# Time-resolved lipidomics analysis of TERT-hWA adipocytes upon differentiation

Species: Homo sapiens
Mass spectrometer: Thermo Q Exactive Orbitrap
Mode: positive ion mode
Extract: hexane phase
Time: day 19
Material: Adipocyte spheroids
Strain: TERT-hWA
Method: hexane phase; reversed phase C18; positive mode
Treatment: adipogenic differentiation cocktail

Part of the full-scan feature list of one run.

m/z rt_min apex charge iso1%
565.819 9.62 2.5e4 - -
300.181 9.62 2.3e4 - -
336.239 9.62 2.2e4 - -
517.426 9.75 1.5e5 1 41
283.151 9.75 3.1e4 - -
563.370 9.75 2.7e4 - -
539.408 9.80 1.8e5 - -
562.484 9.80 1.3e5 - -
271.033 9.84 8.2e4 - -
338.342 9.84 2.6e4 - -
460.473 9.89 7.0e4 - -
555.382 9.89 4.3e4 - -
283.176 9.89 3.1e4 - -
365.346 9.89 2.6e4 - -
540.412 9.93 6.9e4 - -
563.487 9.93 5.7e4 - -
596.490 9.93 5.6e4 - -
380.280 9.93 3.6e4 - -
468.890 9.93 3.3e4 - -
507.860 9.93 2.7e4 - -
452.337 9.93 2.3e4 - -
304.176 9.93 2.0e4 - -
255.059 9.98 2.3e5 - -
514.309 9.98 1.6e5 - -
692.481 9.98 1.1e5 1 47
647.423 9.98 6.5e4 - -
664.450 9.98 5.3e4 - -
601.444 9.98 5.0e4 - -
295.227 9.98 3.5e4 - -
624.521 9.98 3.2e4 - -
373.070 9.98 3.0e4 - -
319.285 9.98 2.5e4 - -
336.202 9.98 2.1e4 - -
998.290 10.02 1.7e5 1 99
674.775 10.02 4.2e4 - -
542.515 10.02 4.0e4 - -
288.956 10.02 3.5e4 - -
439.872 10.02 3.2e4 - -
362.217 10.02 2.6e4 - -
479.394 10.02 2.5e4 - -
470.246 10.02 2.4e4 - -
767.784 10.02 2.3e4 - -
261.110 10.07 5.8e4 - -
519.440 10.07 5.4e4 - -
280.176 10.07 3.2e4 - -
356.353 10.07 2.2e4 - -
651.868 10.11 4.3e4 - -
520.439 10.11 3.0e4 - -
762.821 10.11 3.0e4 - -
267.232 10.11 2.4e4 - -
349.061 10.16 3.2e4 - -
335.175 10.16 2.8e4 - -
327.142 10.16 2.4e4 - -
585.377 10.16 2.3e4 - -
554.563 10.20 2.3e5 1 34
531.487 10.20 2.2e5 1 37
274.172 10.20 3.0e4 - -
571.379 10.25 1.1e5 - -
616.437 10.25 7.1e4 - -
569.399 10.25 6.7e4 - -
425.215 10.25 5.8e4 - -
514.484 10.25 4.3e4 - -
370.129 10.25 4.1e4 - -
265.142 10.25 2.4e4 - -
385.235 10.29 3.8e4 - -
335.221 10.29 3.5e4 - -
886.769 10.29 3.1e4 - -
329.158 10.29 2.3e4 - -
576.500 10.34 2.1e5 1 40
518.458 10.34 7.9e4 - -
659.523 10.34 7.1e4 - -
736.609 10.34 6.3e4 1 51
271.116 10.34 4.6e4 - -
414.313 10.34 3.6e4 - -
399.179 10.34 3.4e4 - -
278.269 10.34 2.9e4 - -
497.398 10.38 1.2e5 1 38
490.426 10.38 1.0e5 1 48
492.443 10.38 9.5e4 - -
556.530 10.38 4.7e4 - -
562.541 10.38 4.3e4 - -
299.147 10.38 3.9e4 - -
702.537 10.38 3.7e4 - -
820.778 10.38 2.9e4 - -
289.141 10.38 2.6e4 - -
834.221 10.42 9.3e4 1 80
257.190 10.42 4.2e4 - -
429.262 10.42 4.2e4 - -
560.423 10.42 4.1e4 - -
520.474 10.42 3.9e4 - -
276.217 10.42 3.4e4 - -
329.230 10.42 3.4e4 - -
541.451 10.42 3.2e4 - -
436.858 10.42 3.1e4 - -
567.892 10.42 3.1e4 - -
548.505 10.42 2.9e4 - -
285.131 10.42 2.8e4 - -
544.894 10.42 2.3e4 - -
383.205 10.47 2.3e5 1 18
533.454 10.47 8.3e4 - -
